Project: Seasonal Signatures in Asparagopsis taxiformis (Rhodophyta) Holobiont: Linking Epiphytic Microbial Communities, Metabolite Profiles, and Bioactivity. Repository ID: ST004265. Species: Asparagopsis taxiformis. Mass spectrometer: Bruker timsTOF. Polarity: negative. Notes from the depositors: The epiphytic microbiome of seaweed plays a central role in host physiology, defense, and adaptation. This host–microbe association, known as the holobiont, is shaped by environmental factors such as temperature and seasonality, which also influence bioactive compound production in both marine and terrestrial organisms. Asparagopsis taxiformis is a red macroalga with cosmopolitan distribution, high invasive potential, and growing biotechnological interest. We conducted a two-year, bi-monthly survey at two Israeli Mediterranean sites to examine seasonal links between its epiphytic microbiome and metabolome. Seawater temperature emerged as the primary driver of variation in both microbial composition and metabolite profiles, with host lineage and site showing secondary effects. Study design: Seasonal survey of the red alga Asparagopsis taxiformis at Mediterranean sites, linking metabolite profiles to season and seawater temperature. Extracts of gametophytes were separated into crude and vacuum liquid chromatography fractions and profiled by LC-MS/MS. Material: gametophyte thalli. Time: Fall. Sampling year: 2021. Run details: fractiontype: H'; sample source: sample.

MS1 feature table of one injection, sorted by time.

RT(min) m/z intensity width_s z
8.54 271.228 2.8e3 60 -
8.54 507.315 2.3e3 12 -
8.54 403.289 1.8e3 61 -
8.57 343.268 2.9e3 71 -
8.57 339.236 1.4e3 19 -
8.65 463.343 2.5e3 6 -
8.65 861.386 1.7e3 5 -
8.68 779.461 2.3e3 15 -
8.68 859.384 1.8e3 7 -
8.68 144.965 1.5e3 89 -
8.68 513.802 1.2e3 8 -
8.72 172.958 1.3e3 11 -
8.74 665.377 3.5e3 9 -
8.74 395.244 2.9e3 6 -
8.74 381.196 1.2e3 14 -
8.77 522.383 3.1e3 11 -
8.77 855.493 2.9e3 32 -
8.77 365.219 2.2e3 46 -
8.81 341.271 3.7e3 9 -
8.81 355.057 2.0e3 18 -
8.83 428.338 3.8e3 10 -
8.83 350.307 2.4e3 14 -
8.86 425.185 2.0e3 52 -
8.89 701.411 3.5e3 11 -
8.89 297.244 1.8e3 71 -
8.89 640.303 1.8e3 38 -
8.89 856.496 1.5e3 17 -
8.89 294.179 1.4e3 12 -
8.92 236.916 3.5e3 54 -
8.92 174.841 1.8e3 50 -
8.92 170.845 1.7e3 125 -
8.92 891.470 1.6e3 15 -
8.92 666.303 1.5e3 22 -
8.92 702.331 1.5e3 29 -
8.92 681.321 1.3e3 20 -
8.95 663.505 3.8e3 7 -
8.95 621.405 3.6e3 7 -
8.95 672.293 2.0e3 28 -
8.95 476.276 1.4e3 27 -
8.95 236.106 1.2e3 25 -
